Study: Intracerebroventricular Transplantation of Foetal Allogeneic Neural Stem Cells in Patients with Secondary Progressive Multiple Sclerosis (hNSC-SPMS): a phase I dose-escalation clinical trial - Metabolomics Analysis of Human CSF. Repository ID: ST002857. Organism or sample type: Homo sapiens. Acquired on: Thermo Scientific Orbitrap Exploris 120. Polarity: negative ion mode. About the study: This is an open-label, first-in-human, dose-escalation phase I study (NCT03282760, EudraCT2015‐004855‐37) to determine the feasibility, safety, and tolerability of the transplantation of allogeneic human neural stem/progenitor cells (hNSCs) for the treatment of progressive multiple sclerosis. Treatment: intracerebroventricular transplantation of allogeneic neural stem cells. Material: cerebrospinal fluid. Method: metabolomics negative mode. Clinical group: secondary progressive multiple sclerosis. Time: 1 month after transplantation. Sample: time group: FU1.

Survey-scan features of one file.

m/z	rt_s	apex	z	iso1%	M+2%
372.0648	162	1.1e6	-	-	-
373.0628	162	8.4e5	-	-	-
389.0765	162	6.4e5	1	25	20
167.0201	162	2.6e5	-	-	-
425.0709	162	1.9e5	-	-	-
598.0811	162	1.7e5	-	-	-
585.1273	162	1.3e5	-	-	-
876.5052	162	1.0e5	-	-	-
157.1234	162	8.7e4	-	-	-
403.3064	162	8.4e4	-	-	-
821.1165	163	9.7e5	-	-	-
523.0622	163	2.7e5	-	-	-
595.1017	163	1.8e5	1	52	47
656.0690	163	8.4e4	-	-	-
789.0352	163	6.1e5	1	69	54
649.0888	163	1.8e5	-	-	-
179.0562	163	6.4e4	-	-	-
521.0828	163	1.0e6	1	41	26
372.2939	163	1.0e5	-	-	-
720.1498	163	9.9e4	-	-	-
884.1120	163	7.4e4	-	-	-
857.0930	164	7.6e5	1	73	93
65.0145	164	4.4e5	-	-	-
93.0206	164	1.4e5	-	-	-
115.0401	164	1.1e5	-	-	-
392.3173	164	1.0e5	-	-	-
291.2000	164	7.0e4	-	-	-
525.2012	164	6.8e4	-	-	-
378.2937	164	6.8e4	-	-	-
821.5662	164	6.6e4	-	-	-
822.1170	164	7.5e5	1	79	39
645.1304	164	6.0e5	1	44	52
609.1537	164	3.0e5	1	56	37
672.1490	164	1.8e5	-	-	-
222.1248	164	8.0e4	-	-	-
582.0502	164	6.5e4	-	-	-
509.3619	164	9.1e5	1	31	36
351.2307	164	5.2e5	-	-	-
361.2594	164	4.0e5	-	-	-
68.9958	164	3.6e5	-	-	-
82.9542	164	1.8e5	-	-	-
225.0077	164	1.6e5	-	-	-
353.2278	164	1.6e5	-	-	-
535.4023	164	1.2e5	-	-	-
207.1058	164	8.3e4	-	-	-
535.4130	164	8.3e4	-	-	-
441.2629	164	8.2e4	-	-	-
869.6104	164	7.7e4	-	-	-
750.5440	164	7.1e4	-	-	-
819.5505	164	6.8e4	-	-	-
742.5395	164	6.6e4	-	-	-
313.1645	164	6.4e4	-	-	-
463.3277	164	4.8e5	1	22	-
323.1896	164	3.0e5	-	-	-
701.5940	164	2.3e5	1	50	-
368.2654	164	2.3e5	-	-	-
439.2833	164	1.8e5	-	-	-
303.2329	164	1.7e5	-	-	-
309.2048	164	1.6e5	-	-	-
403.3248	164	1.6e5	-	-	-
449.3118	164	1.4e5	-	-	-
418.3440	164	1.4e5	-	-	-
317.1066	164	1.1e5	-	-	-
635.4741	164	1.1e5	-	-	-
135.8948	164	8.6e4	-	-	-
722.1465	164	8.5e4	-	-	-
266.1514	164	7.7e4	-	-	-
146.0346	164	6.5e4	-	-	-
689.3248	165	2.8e5	-	-	-
785.0541	165	1.8e5	1	77	103
114.9493	165	1.6e5	-	-	-
579.1247	165	1.0e5	-	-	-
649.1263	165	9.4e4	-	-	-
432.0325	165	9.4e4	-	-	-
224.8035	165	8.0e4	-	-	-
594.3756	165	7.7e4	-	-	-
571.1112	165	7.0e4	-	-	-
133.9917	165	7.0e4	-	-	-
617.4825	165	6.6e4	-	-	-
141.0169	165	9.9e5	1	5	-
524.1341	165	2.7e5	-	-	-
375.0599	165	6.4e4	-	-	-
504.1220	165	2.3e5	-	-	-
797.1265	165	1.1e5	1	81	100
729.1774	165	9.4e4	-	-	-
740.1025	165	8.5e4	-	-	-
89.0422	165	7.8e4	-	-	-
301.0232	165	4.7e5	-	-	-
951.1245	165	2.6e5	-	-	-
725.0869	165	1.9e5	-	-	-
727.0848	165	9.9e4	-	-	-
282.9947	165	9.5e4	-	-	-
669.1749	165	7.0e4	-	-	-
685.1153	166	1.8e5	1	67	34
315.0579	166	1.8e5	-	-	-
741.0997	166	9.3e4	-	-	-
393.2960	166	6.8e4	-	-	-
225.0319	166	6.7e4	-	-	-
597.0810	166	1.5e6	1	50	34
633.0576	166	1.3e6	1	41	60
584.0785	166	1.1e6	1	45	26
896.1840	166	8.6e5	-	-	-
166.0405	166	6.5e5	-	-	-
898.1824	166	5.2e5	-	-	-
748.1343	166	4.9e5	1	35	-
597.1350	166	2.2e5	-	-	-
564.0886	166	1.6e5	-	-	-
167.0201	166	1.5e5	-	-	-
613.0758	166	1.4e5	-	-	-
660.0762	166	1.4e5	-	-	-
226.0248	166	7.1e4	-	-	-
868.1875	166	6.8e5	-	-	-
877.2154	166	3.9e5	-	-	-
953.1236	166	3.1e5	1	46	-
119.9329	166	1.1e5	-	-	-
284.2676	166	7.8e4	-	-	-
135.0425	166	7.1e4	-	-	-
435.0454	167	3.0e5	-	-	-
819.1372	167	2.2e5	-	-	-
302.9850	167	8.3e5	-	-	-
595.1020	167	7.9e5	1	48	-
451.0571	167	7.5e5	-	-	-
655.0501	167	7.5e5	1	55	40
879.2157	167	1.8e5	-	-	-
100.9336	167	2.1e5	-	-	-
160.9375	167	1.7e5	-	-	-
952.1252	168	2.6e5	-	-	-
543.1192	168	1.0e6	1	37	-
906.2285	168	3.7e5	1	88	-
575.1090	168	1.3e6	1	58	15
579.0525	168	1.1e6	1	49	-
551.1481	168	1.1e6	1	49	-
683.1728	168	9.7e5	1	69	-
449.0434	168	8.1e5	-	-	-
550.1268	168	7.4e5	1	46	-
565.1640	168	5.3e5	-	-	-
417.0711	168	3.7e5	-	-	-
603.1402	168	2.7e5	-	-	-
317.0370	168	2.4e5	-	-	-
834.1900	168	1.5e6	1	82	38
897.1846	168	7.5e5	-	-	-
216.8538	168	7.5e5	-	-	-
446.0837	168	4.9e5	-	-	-
549.1317	168	4.0e5	-	-	-
583.5127	168	3.7e5	-	-	-
727.6094	168	3.2e5	-	-	-
91.0220	169	1.4e6	-	-	-
734.0953	169	1.4e6	1	61	53
711.0720	169	9.5e5	-	-	-
445.0844	169	8.9e5	-	-	-
899.1829	169	4.4e5	-	-	-
255.2329	169	9.0e5	1	22	-
613.5414	169	3.4e5	-	-	-
443.2418	169	3.1e5	-	-	-
802.5604	169	2.6e5	-	-	-
372.1198	169	2.1e5	-	-	-
512.3618	169	2.0e5	-	-	-
599.0604	169	1.9e5	-	-	-
617.4821	169	1.7e5	-	-	-
227.2017	169	1.5e5	-	-	-
101.0244	169	1.2e5	-	-	-
701.5940	169	1.1e5	-	-	-
372.2756	170	1.1e6	1	20	-
519.3907	170	5.4e5	1	35	-
533.3519	170	5.2e5	1	46	-
473.3851	170	4.1e5	-	-	-
453.2709	170	3.5e5	-	-	-
283.2643	170	3.4e5	-	-	-
593.3731	170	3.3e5	-	-	-
844.6073	170	3.1e5	-	-	-
818.5911	170	3.1e5	-	-	-
953.1231	170	3.0e5	1	77	-
407.2656	170	2.8e5	-	-	-
892.2318	170	2.8e5	-	-	-
837.1854	170	2.6e5	-	-	-
92.0216	170	1.7e5	-	-	-
750.5441	170	1.6e5	-	-	-
804.5746	170	1.1e5	-	-	-
881.0828	170	9.6e4	-	-	-
819.1555	170	9.5e4	-	-	-
450.0437	170	8.5e4	-	-	-
239.0772	170	5.1e5	-	-	-
611.3836	170	2.0e5	-	-	-
88.0040	170	1.9e5	-	-	-
125.9003	170	1.7e5	-	-	-
830.5926	170	1.6e5	-	-	-
326.1877	170	1.4e5	-	-	-
536.3810	170	1.0e5	-	-	-
811.0418	170	8.8e4	-	-	-
609.5102	170	3.4e5	-	-	-
87.0088	170	2.1e5	-	-	-
417.3406	170	2.0e5	-	-	-
898.2056	170	2.0e5	-	-	-
373.1171	170	1.8e5	-	-	-
236.0964	170	1.7e5	-	-	-
119.9329	170	9.4e4	-	-	-
659.0269	171	1.3e6	1	62	38
279.2330	171	6.8e5	-	-	-
785.0536	171	6.8e5	-	-	-
787.0515	171	6.0e5	1	60	-
786.0538	171	5.9e5	-	-	-
367.2618	171	4.0e5	-	-	-
155.0018	171	4.0e5	-	-	-
891.2310	171	3.4e5	-	-	-
596.1023	171	2.7e5	-	-	-
221.1215	171	2.7e5	-	-	-
135.8948	171	2.6e5	-	-	-
417.3222	171	2.2e5	-	-	-
893.2306	171	2.2e5	-	-	-
524.0795	171	2.0e5	-	-	-
614.0761	171	1.9e5	-	-	-
739.1026	171	1.7e5	-	-	-
377.2900	171	1.6e5	-	-	-
750.0771	171	1.3e5	-	-	-
94.9808	171	1.1e5	-	-	-
65.0145	171	2.3e5	-	-	-
166.9937	171	1.8e5	-	-	-
423.0741	171	1.7e5	-	-	-
92.0214	171	5.6e5	-	-	-
663.1046	171	1.9e5	-	-	-
147.9589	171	1.9e5	-	-	-
103.0037	171	2.1e5	-	-	-
132.8679	172	1.5e6	-	-	-
227.0219	172	5.6e5	-	-	-
567.0883	172	1.4e6	1	56	21
315.0581	172	1.4e6	-	-	-
317.0723	172	1.4e6	-	-	-
74.9908	172	1.2e6	-	-	-
241.0391	172	1.2e6	-	-	-
141.0169	172	1.0e6	-	-	-
816.5756	172	8.7e5	-	-	-
93.0013	172	6.7e5	-	-	-
431.0326	172	4.7e5	-	-	-
74.9900	172	3.7e5	-	-	-
929.1334	172	3.1e5	-	-	-
433.0664	172	2.3e5	-	-	-
285.0831	172	2.2e5	-	-	-
225.0619	172	1.0e6	-	-	-
359.0839	172	6.5e5	-	-	-
300.0259	172	5.5e5	-	-	-
159.9424	172	1.7e5	-	-	-
511.1146	172	1.4e6	1	21	-
703.3410	172	8.5e5	-	-	-
704.3422	172	7.9e5	-	-	-
449.0432	172	7.0e5	-	-	-
265.1479	172	5.4e5	-	-	-
857.0930	172	5.3e5	-	-	-
447.0810	172	3.5e5	-	-	-
931.1315	172	3.2e5	-	-	-
725.1055	172	3.1e5	-	-	-
584.0788	172	2.3e5	-	-	-
194.9056	172	1.8e5	-	-	-
671.1542	173	9.6e5	-	-	-
551.1482	173	7.9e5	-	-	-
612.1330	173	5.9e5	-	-	-
723.1076	173	4.5e5	-	-	-
565.1644	173	3.7e5	-	-	-
275.0544	173	3.7e5	-	-	-
136.8631	173	3.2e5	-	-	-
874.4911	173	2.2e5	-	-	-
504.1217	173	1.2e6	-	-	-
859.0912	173	6.8e5	1	43	-
78.9189	173	4.9e5	-	-	-
597.0809	173	4.1e5	-	-	-
821.1165	173	3.9e5	-	-	-
136.8917	173	8.9e5	-	-	-
858.0933	173	5.4e5	-	-	-
101.0245	173	2.1e5	-	-	-
731.0664	174	9.3e5	-	-	-
443.2420	174	6.2e5	-	-	-
367.2618	174	4.3e5	-	-	-
587.3390	174	4.2e5	-	-	-
301.0231	174	3.8e5	-	-	-
391.3059	174	3.5e5	-	-	-
536.3808	174	2.3e5	-	-	-
325.1844	174	8.7e5	-	-	-
533.3518	174	7.3e5	1	45	-
283.2643	174	6.1e5	-	-	-
803.1059	174	5.7e5	1	54	-
733.0644	174	4.4e5	-	-	-
253.2173	174	4.3e5	-	-	-
593.3732	174	4.2e5	-	-	-
613.0755	174	4.0e5	-	-	-
309.1743	174	1.3e5	-	-	-
467.2865	174	1.3e6	1	24	-
519.3907	174	7.8e5	1	31	-
845.6159	174	3.4e5	1	77	-
701.5942	174	2.7e5	-	-	-
778.5763	174	2.6e5	1	66	-
163.0401	174	2.6e5	-	-	-
776.5595	174	1.9e5	-	-	-
227.2018	174	1.8e5	-	-	-
641.5731	174	1.5e5	-	-	-
281.2486	174	1.4e5	-	-	-
743.5419	174	1.3e5	-	-	-
242.1759	174	1.2e5	-	-	-
473.3851	174	1.2e6	1	26	-
701.5214	174	9.2e5	1	42	-
427.2003	174	6.9e5	-	-	-
627.5204	174	6.1e5	1	49	-
407.2657	174	5.2e5	1	22	-
585.5102	174	4.9e5	1	44	-
613.5414	174	4.6e5	1	44	-
803.6625	174	4.2e5	1	55	-
750.5444	174	4.1e5	-	-	-
369.2498	174	3.9e5	-	-	-
897.1534	174	3.9e5	-	-	-
701.5025	174	3.3e5	1	35	-
617.4821	174	2.8e5	1	51	-
700.5286	174	2.5e5	-	-	-
660.5674	174	1.9e5	-	-	-
744.5550	174	1.8e5	-	-	-
557.4783	174	1.6e5	-	-	-
126.9647	175	6.3e5	-	-	-
830.5918	175	2.0e5	-	-	-
432.0320	175	1.3e5	-	-	-
583.4944	175	2.4e5	-	-	-
129.0557	175	2.1e5	-	-	-
103.0401	175	2.0e5	-	-	-
121.0295	175	9.8e4	-	-	-
875.1461	175	7.0e4	-	-	-
115.0037	175	6.5e4	-	-	-
112.9862	175	1.2e6	-	-	-
537.0779	175	4.9e5	1	35	-
449.2578	175	4.5e5	-	-	-
465.3073	175	2.7e5	-	-	-
149.0608	175	2.1e5	-	-	-
171.1027	175	1.3e5	-	-	-
794.5698	175	8.7e4	-	-	-
893.1560	175	1.5e6	1	80	64
279.2329	175	1.3e6	1	19	-
609.5098	175	5.3e5	1	45	-
299.0987	175	3.5e5	-	-	-
611.3835	175	2.7e5	-	-	-
614.0763	175	2.3e5	1	64	-
551.3628	175	1.8e5	-	-	-
180.0336	175	1.8e5	-	-	-
445.2392	175	1.8e5	-	-	-
898.1532	175	1.2e5	-	-	-
313.1647	175	1.0e5	-	-	-
444.2449	175	9.8e4	-	-	-
579.3575	175	9.1e4	-	-	-
469.2830	175	8.2e4	-	-	-
132.8679	176	1.0e6	-	-	-
371.0659	176	9.9e5	1	19	22
748.1472	176	8.3e5	1	53	54
871.1849	176	5.3e5	-	-	-
441.2629	176	2.0e5	-	-	-
161.0455	176	1.9e5	-	-	-
597.5100	176	1.6e5	-	-	-
128.0353	176	1.3e5	-	-	-
448.0638	176	1.2e5	-	-	-
902.5215	176	1.0e5	-	-	-
391.0729	176	9.4e4	-	-	-
240.0771	176	9.3e4	-	-	-
179.0562	176	8.0e4	-	-	-
817.5795	176	3.1e5	-	-	-
275.0543	176	2.4e5	-	-	-
933.1288	176	2.2e5	-	-	-
957.1522	176	1.5e5	-	-	-
589.3363	176	1.2e5	-	-	-
137.8919	176	9.7e4	-	-	-
127.8973	176	8.1e4	-	-	-
194.9058	176	6.6e4	-	-	-
136.8917	176	6.7e5	-	-	-
524.1118	176	5.4e5	-	-	-
574.1088	176	4.8e5	-	-	-
135.8948	176	2.9e5	-	-	-
132.9002	176	1.4e5	-	-	-
881.0833	176	1.3e5	1	69	-
649.1071	176	1.1e5	-	-	-
133.9918	176	7.5e4	-	-	-
572.1118	177	9.1e5	-	-	-
149.0096	177	6.2e5	-	-	-
501.0860	177	3.1e5	1	27	-
136.8631	177	3.0e5	-	-	-
802.5603	177	2.6e5	-	-	-
956.1512	177	1.5e5	-	-	-
277.0513	177	1.5e5	-	-	-
477.0746	177	1.5e5	-	-	-
804.5755	177	1.1e5	-	-	-
794.5474	177	1.1e5	-	-	-
285.0652	177	1.0e5	-	-	-
918.0606	177	8.7e4	-	-	-
291.2000	177	8.5e4	-	-	-
146.0347	177	8.1e4	-	-	-
820.6017	177	8.0e4	-	-	-
929.1326	177	5.7e5	1	86	108
417.3406	177	3.3e5	-	-	-
844.6074	177	3.2e5	-	-	-
818.5919	177	2.9e5	-	-	-
842.5914	177	1.7e5	-	-	-
140.9861	177	9.2e4	-	-	-
214.8593	177	8.1e4	-	-	-
454.2734	177	8.0e4	-	-	-
525.1317	177	7.8e4	-	-	-
343.1709	177	7.2e4	-	-	-
665.1020	177	6.5e4	-	-	-
424.0736	177	6.4e4	-	-	-
805.1054	177	2.3e5	1	60	-
